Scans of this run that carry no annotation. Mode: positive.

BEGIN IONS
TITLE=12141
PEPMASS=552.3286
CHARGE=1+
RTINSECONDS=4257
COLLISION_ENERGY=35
184.139 21
390.199 4
391.280 10
394.415 7
407.182 3
434.498 14
435.796 4
462.193 11
516.320 34
518.453 63
520.695 4
522.253 4
526.132 3
533.788 14
534.431 100
542.783 5
END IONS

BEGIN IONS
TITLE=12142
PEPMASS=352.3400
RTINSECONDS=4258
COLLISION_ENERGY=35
334.396 100
335.402 73
END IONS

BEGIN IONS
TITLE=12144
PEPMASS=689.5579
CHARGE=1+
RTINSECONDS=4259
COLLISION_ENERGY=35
376.726 4
377.430 4
609.492 4
612.536 6
629.976 6
639.323 4
642.623 4
643.711 4
646.364 9
650.990 7
671.432 100
END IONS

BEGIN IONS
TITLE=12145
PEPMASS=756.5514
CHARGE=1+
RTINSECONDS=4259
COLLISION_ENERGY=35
520.588 70
548.365 100
572.508 60
585.791 58
709.962 87
END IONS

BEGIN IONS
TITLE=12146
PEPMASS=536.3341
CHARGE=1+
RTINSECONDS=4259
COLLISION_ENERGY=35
184.087 28
185.036 5
518.458 97
519.459 100
528.374 4
END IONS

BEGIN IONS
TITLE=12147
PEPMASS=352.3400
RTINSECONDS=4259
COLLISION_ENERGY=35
334.405 100
335.369 53
END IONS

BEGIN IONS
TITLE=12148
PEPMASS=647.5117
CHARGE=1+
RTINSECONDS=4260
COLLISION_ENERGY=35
184.101 100
208.924 8
316.794 4
321.975 7
325.087 13
352.394 10
359.214 4
394.823 6
401.300 8
434.349 10
498.265 4
557.525 10
559.549 3
570.721 9
587.202 4
595.495 9
611.288 4
629.305 57
630.263 9
END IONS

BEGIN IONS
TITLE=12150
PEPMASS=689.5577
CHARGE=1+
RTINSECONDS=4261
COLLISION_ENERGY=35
336.952 4
357.315 5
391.396 4
433.343 10
449.468 6
523.452 8
527.290 12
549.504 8
609.297 8
612.711 5
643.136 10
653.519 5
657.957 3
671.510 100
END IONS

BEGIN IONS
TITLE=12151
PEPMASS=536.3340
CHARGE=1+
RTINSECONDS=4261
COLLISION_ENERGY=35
184.091 23
184.993 5
359.799 7
378.378 4
447.192 7
475.560 6
485.910 4
508.071 5
518.377 78
519.534 100
END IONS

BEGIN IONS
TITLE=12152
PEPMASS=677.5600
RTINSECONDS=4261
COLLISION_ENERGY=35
257.917 50
534.280 77
588.757 43
641.388 100
644.080 89
END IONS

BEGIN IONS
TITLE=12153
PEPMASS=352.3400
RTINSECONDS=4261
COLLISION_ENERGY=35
334.366 100
335.320 60
END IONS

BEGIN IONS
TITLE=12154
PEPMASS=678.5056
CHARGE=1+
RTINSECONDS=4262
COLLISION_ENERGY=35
230.940 9
298.183 55
363.280 15
367.365 6
431.340 22
485.415 51
492.303 26
518.396 40
522.024 44
551.528 17
552.622 17
582.452 39
592.280 22
614.226 16
618.799 21
625.608 11
629.065 92
638.892 18
644.449 31
662.482 100
671.946 18
END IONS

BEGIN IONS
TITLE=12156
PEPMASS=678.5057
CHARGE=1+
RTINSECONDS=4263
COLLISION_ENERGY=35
284.952 19
323.208 10
365.242 14
389.347 17
422.410 26
450.522 17
468.254 30
482.334 10
491.691 29
496.320 46
521.867 25
537.548 47
539.844 61
547.611 8
594.242 13
615.584 14
631.889 17
652.828 17
659.554 100
660.706 30
663.646 16
668.754 7
END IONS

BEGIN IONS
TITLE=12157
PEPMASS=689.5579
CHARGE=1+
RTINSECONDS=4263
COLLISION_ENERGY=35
313.303 3
328.346 4
403.685 3
424.679 3
455.327 4
466.338 7
598.993 9
622.509 5
628.904 6
631.387 4
666.388 20
668.591 10
671.515 100
END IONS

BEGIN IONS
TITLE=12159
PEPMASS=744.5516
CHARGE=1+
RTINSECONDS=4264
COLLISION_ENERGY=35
313.032 3
387.099 4
446.263 3
592.009 7
603.854 11
604.630 100
625.076 5
725.669 3
727.609 6
END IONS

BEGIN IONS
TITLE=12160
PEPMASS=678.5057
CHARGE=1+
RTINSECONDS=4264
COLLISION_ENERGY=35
293.233 32
327.166 77
337.205 100
339.140 19
340.191 32
375.439 21
418.313 40
471.356 32
507.342 42
516.372 34
535.542 60
536.692 17
538.354 63
560.684 72
590.025 34
590.940 57
601.307 59
636.588 19
644.047 29
652.703 83
661.984 27
662.960 81
END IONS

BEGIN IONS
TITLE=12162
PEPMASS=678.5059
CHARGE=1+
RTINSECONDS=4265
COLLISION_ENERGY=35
244.788 12
321.979 12
366.187 21
395.194 14
401.188 16
422.666 23
430.520 16
450.426 32
468.014 35
476.576 19
478.382 15
496.121 25
534.568 13
546.361 17
591.196 20
597.832 19
603.794 26
618.156 12
619.560 23
625.669 17
659.725 100
662.524 18
END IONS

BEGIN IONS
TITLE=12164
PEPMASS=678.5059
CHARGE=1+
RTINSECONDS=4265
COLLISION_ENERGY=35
279.151 14
386.235 16
424.453 5
436.943 10
441.196 7
478.169 5
492.725 20
496.399 22
517.291 6
539.693 5
549.740 20
551.654 5
565.426 56
585.113 22
587.513 22
594.300 17
605.111 9
627.415 31
633.316 8
644.555 11
662.412 100
663.163 5
END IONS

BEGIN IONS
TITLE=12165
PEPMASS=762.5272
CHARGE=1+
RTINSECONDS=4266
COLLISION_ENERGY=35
478.524 11
577.567 100
594.566 6
621.024 9
621.639 5
671.364 11
673.460 9
719.410 21
725.659 18
745.185 38
END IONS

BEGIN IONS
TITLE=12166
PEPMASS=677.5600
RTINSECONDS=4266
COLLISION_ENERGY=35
276.132 22
328.955 23
347.274 47
357.065 29
359.198 45
367.303 16
383.127 21
423.452 16
481.121 38
497.337 51
510.034 23
515.279 14
518.866 27
589.479 56
610.536 79
623.364 36
632.053 28
641.926 58
645.596 31
654.332 93
659.498 100
660.837 19
END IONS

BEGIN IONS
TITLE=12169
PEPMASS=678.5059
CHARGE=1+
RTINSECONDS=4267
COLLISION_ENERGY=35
343.233 58
366.161 53
450.503 100
498.879 69
528.949 39
661.328 58
END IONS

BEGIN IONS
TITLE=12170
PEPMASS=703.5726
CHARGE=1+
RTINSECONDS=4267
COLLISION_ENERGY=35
431.799 10
442.487 12
499.120 13
627.572 12
645.693 12
655.425 10
686.288 43
687.679 100
END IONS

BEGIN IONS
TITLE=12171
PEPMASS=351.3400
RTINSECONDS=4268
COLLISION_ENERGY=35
334.374 100
END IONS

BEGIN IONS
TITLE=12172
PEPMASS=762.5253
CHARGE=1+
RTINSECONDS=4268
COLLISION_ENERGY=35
440.131 3
577.436 100
664.658 5
675.814 7
713.971 3
716.662 3
726.005 5
726.885 3
744.710 9
END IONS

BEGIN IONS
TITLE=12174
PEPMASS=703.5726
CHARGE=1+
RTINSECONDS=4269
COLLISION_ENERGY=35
626.358 3
642.062 6
685.510 100
686.503 21
691.888 6
END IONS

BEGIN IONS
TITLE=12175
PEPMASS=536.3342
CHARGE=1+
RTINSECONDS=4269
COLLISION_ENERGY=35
184.092 17
517.370 11
518.493 100
END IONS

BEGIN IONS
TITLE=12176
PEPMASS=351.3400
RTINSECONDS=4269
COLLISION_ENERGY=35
334.400 100
END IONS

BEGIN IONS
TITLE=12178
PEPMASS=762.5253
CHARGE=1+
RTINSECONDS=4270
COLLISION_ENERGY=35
450.105 3
522.008 7
577.567 100
578.793 5
584.323 10
590.208 5
641.630 11
675.703 4
682.518 5
696.292 5
726.286 3
729.270 4
744.510 12
745.396 9
END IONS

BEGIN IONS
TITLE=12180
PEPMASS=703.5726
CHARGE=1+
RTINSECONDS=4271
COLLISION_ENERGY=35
380.143 5
447.455 7
626.155 6
668.519 4
685.450 100
686.551 67
END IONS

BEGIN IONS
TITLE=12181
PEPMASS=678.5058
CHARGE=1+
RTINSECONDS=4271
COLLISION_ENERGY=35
343.199 15
421.123 17
422.494 44
423.389 16
427.775 16
450.423 46
451.301 51
453.077 19
468.302 40
478.314 86
495.752 17
535.808 20
536.639 28
564.481 37
590.238 19
596.538 39
619.441 65
651.446 15
660.251 30
661.268 100
661.945 33
670.613 56
END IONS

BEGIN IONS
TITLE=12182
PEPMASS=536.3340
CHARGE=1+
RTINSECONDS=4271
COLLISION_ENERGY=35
184.052 28
413.310 4
517.411 10
518.458 100
END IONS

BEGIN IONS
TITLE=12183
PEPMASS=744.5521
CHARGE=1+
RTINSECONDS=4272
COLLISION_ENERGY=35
603.603 100
END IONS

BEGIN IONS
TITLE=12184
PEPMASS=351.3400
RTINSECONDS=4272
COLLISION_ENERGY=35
334.373 100
END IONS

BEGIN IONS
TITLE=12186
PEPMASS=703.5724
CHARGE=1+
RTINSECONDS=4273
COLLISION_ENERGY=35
339.382 5
364.258 20
505.501 4
626.174 7
684.314 10
685.574 100
END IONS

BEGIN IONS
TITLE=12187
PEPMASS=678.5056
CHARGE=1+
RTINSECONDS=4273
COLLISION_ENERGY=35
351.197 8
370.452 23
422.390 22
435.030 8
450.323 91
451.734 15
452.908 15
471.520 10
496.459 8
497.507 21
538.200 20
539.501 16
541.322 33
549.745 27
563.154 12
623.163 8
633.194 27
636.256 6
643.610 46
661.689 100
665.490 56
669.817 54
END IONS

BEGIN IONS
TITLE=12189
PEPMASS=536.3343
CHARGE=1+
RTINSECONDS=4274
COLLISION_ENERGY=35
184.047 32
517.414 10
518.375 100
END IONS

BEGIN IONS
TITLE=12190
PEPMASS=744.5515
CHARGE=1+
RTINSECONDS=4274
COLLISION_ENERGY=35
603.604 100
END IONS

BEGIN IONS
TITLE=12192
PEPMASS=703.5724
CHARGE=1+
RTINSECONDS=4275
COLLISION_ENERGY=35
364.385 11
488.735 6
626.450 5
685.532 100
END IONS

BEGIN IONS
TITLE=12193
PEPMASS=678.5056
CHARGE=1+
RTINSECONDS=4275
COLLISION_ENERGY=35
228.918 20
422.327 73
447.102 20
450.421 63
464.423 39
495.687 71
496.405 80
497.722 14
506.467 12
519.813 30
531.443 50
559.588 9
596.418 26
629.489 33
643.309 23
651.832 78
660.996 100
661.616 17
END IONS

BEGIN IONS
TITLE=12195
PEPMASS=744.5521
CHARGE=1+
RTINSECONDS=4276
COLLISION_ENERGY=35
603.545 100
END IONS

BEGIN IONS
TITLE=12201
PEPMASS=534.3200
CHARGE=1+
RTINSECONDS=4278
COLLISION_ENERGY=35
184.068 19
515.353 4
516.453 100
525.561 4
END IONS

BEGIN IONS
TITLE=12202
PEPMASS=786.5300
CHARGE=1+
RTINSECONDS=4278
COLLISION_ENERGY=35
601.497 100
679.130 4
END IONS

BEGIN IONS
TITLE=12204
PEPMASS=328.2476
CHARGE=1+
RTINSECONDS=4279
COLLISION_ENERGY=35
132.015 6
155.086 6
200.013 8
213.064 5
219.258 8
237.120 8
238.085 8
239.101 15
249.961 20
250.838 5
252.038 10
254.851 11
266.308 10
275.295 20
279.235 9
281.817 12
287.337 7
292.838 77
297.054 30
300.156 8
310.304 100
311.191 42
END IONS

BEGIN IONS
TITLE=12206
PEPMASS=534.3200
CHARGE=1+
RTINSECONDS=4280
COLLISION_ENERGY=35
184.024 17
499.292 3
516.348 100
END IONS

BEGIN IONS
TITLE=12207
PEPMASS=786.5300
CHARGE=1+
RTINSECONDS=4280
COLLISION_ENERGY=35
443.219 3
601.458 100
727.575 4
END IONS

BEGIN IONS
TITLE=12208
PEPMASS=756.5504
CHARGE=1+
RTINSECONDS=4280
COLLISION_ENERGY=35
264.242 14
316.256 100
393.324 16
565.401 75
591.519 36
615.582 63
647.523 31
669.883 7
696.581 42
702.456 17
709.772 33
720.658 20
721.485 32
724.111 79
738.610 24
END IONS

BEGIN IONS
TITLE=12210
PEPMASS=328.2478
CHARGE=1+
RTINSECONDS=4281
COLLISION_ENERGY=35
150.959 4
166.911 3
185.796 4
213.181 5
231.954 7
235.178 5
249.275 5
253.184 3
266.060 5
268.278 6
275.199 27
279.220 4
281.323 5
282.197 4
284.007 5
285.989 4
286.926 4
293.159 77
297.052 28
310.216 100
310.948 28
END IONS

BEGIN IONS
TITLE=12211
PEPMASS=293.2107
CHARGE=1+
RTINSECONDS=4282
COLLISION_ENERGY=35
257.150 8
275.154 100
END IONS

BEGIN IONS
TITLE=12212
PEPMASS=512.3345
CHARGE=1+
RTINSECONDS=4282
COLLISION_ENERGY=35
258.209 42
481.479 5
494.487 100
END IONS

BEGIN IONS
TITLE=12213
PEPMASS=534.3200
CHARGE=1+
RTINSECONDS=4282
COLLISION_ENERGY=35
184.048 18
515.371 4
516.351 100
524.666 4
526.498 3
END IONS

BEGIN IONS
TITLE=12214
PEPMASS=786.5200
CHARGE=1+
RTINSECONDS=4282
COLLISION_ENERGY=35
267.072 6
352.142 6
524.317 5
600.974 8
601.702 100
727.502 5
767.648 5
END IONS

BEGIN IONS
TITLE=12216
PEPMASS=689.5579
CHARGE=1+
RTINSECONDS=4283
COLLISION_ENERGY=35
279.117 6
528.155 8
591.325 5
610.255 4
611.477 4
665.957 20
671.515 100
END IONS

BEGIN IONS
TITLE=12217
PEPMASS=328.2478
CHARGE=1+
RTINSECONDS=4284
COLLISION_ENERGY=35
165.965 4
199.009 5
214.078 4
266.276 7
268.183 7
275.162 30
279.182 5
282.329 7
283.828 3
292.165 5
293.029 100
297.152 5
310.150 80
311.188 18
318.761 4
END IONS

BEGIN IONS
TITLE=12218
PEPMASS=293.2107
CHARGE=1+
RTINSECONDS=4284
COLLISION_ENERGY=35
219.213 3
257.141 10
275.200 100
END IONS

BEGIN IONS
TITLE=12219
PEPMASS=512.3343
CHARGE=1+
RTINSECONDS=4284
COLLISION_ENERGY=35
240.080 5
258.166 43
494.379 100
END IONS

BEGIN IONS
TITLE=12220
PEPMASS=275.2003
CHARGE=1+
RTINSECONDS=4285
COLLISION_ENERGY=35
118.997 7
131.143 4
133.025 10
144.998 17
147.099 17
157.064 8
159.111 47
161.161 13
171.128 6
173.148 23
183.086 10
187.036 7
197.143 8
198.166 5
203.194 5
211.177 10
213.205 5
215.237 6
219.231 5
229.215 11
239.233 53
257.236 100
END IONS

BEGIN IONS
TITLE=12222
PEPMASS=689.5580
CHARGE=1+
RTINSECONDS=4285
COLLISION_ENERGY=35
293.126 6
312.284 7
385.204 8
433.261 6
465.099 6
469.413 5
485.068 3
535.038 5
545.242 7
563.137 3
577.388 18
604.080 16
612.226 6
630.335 6
643.334 7
653.550 7
654.214 7
671.122 73
671.749 100
672.873 5
END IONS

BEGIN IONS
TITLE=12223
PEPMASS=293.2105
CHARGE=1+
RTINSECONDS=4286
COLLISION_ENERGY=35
170.995 3
219.224 4
257.278 9
275.194 100
END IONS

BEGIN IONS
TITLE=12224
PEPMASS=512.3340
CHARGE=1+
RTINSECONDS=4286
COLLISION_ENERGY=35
184.015 6
240.025 3
258.200 64
494.400 100
END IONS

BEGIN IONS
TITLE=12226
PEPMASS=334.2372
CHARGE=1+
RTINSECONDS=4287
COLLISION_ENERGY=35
159.074 9
172.994 3
183.152 5
239.243 5
250.271 3
257.078 17
275.287 100
292.266 9
316.352 48
END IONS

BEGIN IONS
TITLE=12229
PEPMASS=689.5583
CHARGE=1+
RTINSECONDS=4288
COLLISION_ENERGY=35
431.943 4
509.079 15
612.522 5
648.106 10
662.466 30
671.584 100
END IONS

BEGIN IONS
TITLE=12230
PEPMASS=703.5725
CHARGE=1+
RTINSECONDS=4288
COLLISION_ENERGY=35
187.207 12
247.989 6
367.207 26
515.273 12
532.739 12
558.658 10
564.807 8
631.562 6
637.199 8
648.496 16
686.529 100
687.598 37
END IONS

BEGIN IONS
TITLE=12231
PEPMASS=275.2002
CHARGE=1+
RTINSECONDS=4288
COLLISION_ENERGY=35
104.927 6
119.053 8
131.003 6
133.070 9
145.123 17
147.086 25
157.017 13
159.055 53
161.074 14
169.161 7
171.169 7
173.126 20
183.212 7
185.180 5
197.176 13
201.167 5
211.207 7
215.075 5
219.238 5
229.161 15
239.144 55
257.228 100
END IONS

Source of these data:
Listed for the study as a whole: food metagenome, blank sample
Instrument: LTQ-FT (Thermo Fisher Scientific)
Sample: organism: food metagenome; food: Bread
Project: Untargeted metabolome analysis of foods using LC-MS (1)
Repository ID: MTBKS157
